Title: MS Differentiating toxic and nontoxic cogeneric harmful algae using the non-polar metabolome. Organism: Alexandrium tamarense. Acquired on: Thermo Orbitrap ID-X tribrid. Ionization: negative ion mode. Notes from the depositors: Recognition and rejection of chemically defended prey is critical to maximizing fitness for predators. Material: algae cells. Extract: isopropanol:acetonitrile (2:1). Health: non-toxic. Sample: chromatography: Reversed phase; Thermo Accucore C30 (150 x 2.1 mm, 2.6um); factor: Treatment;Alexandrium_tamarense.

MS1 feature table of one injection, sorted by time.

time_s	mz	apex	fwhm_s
51	439.111	1.1e5	9
51	154.869	9.6e4	8
52	381.132	3.4e5	9
52	227.060	3.4e5	10
52	497.335	3.3e5	10
52	451.138	3.1e5	6
52	335.150	3.0e5	10
52	238.072	2.7e5	7
52	407.103	2.7e5	10
52	779.305	2.4e5	8
52	777.326	2.2e5	7
52	417.132	2.1e5	8
52	397.187	2.1e5	9
52	477.190	2.1e5	8
52	455.185	2.0e5	12
52	375.158	2.0e5	9
52	294.075	2.0e5	12
52	377.137	2.0e5	7
52	439.130	2.0e5	9
52	748.319	1.9e5	6
52	543.134	1.9e5	7
52	767.297	1.8e5	6
52	519.157	1.8e5	7
52	287.114	1.8e5	11
52	421.119	1.7e5	6
52	743.329	1.7e5	9
52	383.128	1.7e5	6
52	432.151	1.6e5	7
52	351.121	1.6e5	7
52	179.056	1.6e5	12
52	209.834	1.5e5	9
52	439.153	1.5e5	5
52	467.170	1.4e5	8
52	405.192	1.4e5	12
52	473.159	1.4e5	6
52	491.206	1.3e5	5
52	461.181	1.2e5	7
52	391.108	1.2e5	8
52	291.101	1.2e5	6
52	355.176	1.2e5	4
52	209.085	1.2e5	5
52	521.172	1.2e5	4
52	413.174	1.2e5	7
52	741.312	1.2e5	6
52	164.839	1.1e5	5
52	527.139	1.1e5	4
52	403.176	1.1e5	4
52	397.126	1.1e5	3
52	451.175	1.0e5	8
52	205.840	3.7e5	9
52	387.158	3.7e5	7
52	1512.970	2.6e5	3
52	419.148	2.6e5	8
52	339.145	1.9e5	9
52	429.169	1.9e5	9
52	379.176	1.9e5	9
52	1017.507	1.8e5	8
52	395.171	1.7e5	9
52	508.160	1.7e5	6
52	241.758	1.6e5	5
52	561.247	1.6e5	8
52	437.159	1.5e5	8
52	395.127	1.5e5	4
52	523.233	1.5e5	5
52	304.104	1.4e5	9
52	437.195	1.2e5	4
52	539.183	1.1e5	4
52	425.132	1.0e5	4
53	1524.003	3.2e5	6
53	195.103	3.0e5	7
53	407.129	2.8e5	9
53	445.164	2.2e5	9
53	173.436	1.9e5	9
53	405.169	1.9e5	8
53	377.160	1.8e5	10
53	459.180	1.7e5	8
53	405.156	1.7e5	10
53	463.175	1.6e5	8
53	493.159	1.5e5	8
53	433.200	1.5e5	8
53	379.153	1.5e5	7
53	197.082	1.4e5	7
53	521.154	1.3e5	8
53	292.083	1.2e5	7
53	421.187	1.2e5	12
53	419.184	1.1e5	7
53	481.209	1.1e5	10
53	409.145	1.0e5	4
53	200.999	9.7e4	6
53	155.865	5.9e5	8
53	359.150	5.0e5	8
53	415.153	4.7e5	9
53	259.119	4.5e5	10
53	493.186	3.7e5	7
53	483.149	3.7e5	6
53	363.121	3.7e5	10
53	265.109	3.2e5	10
53	319.155	2.6e5	10
53	353.160	2.5e5	9
53	173.435	2.5e5	14
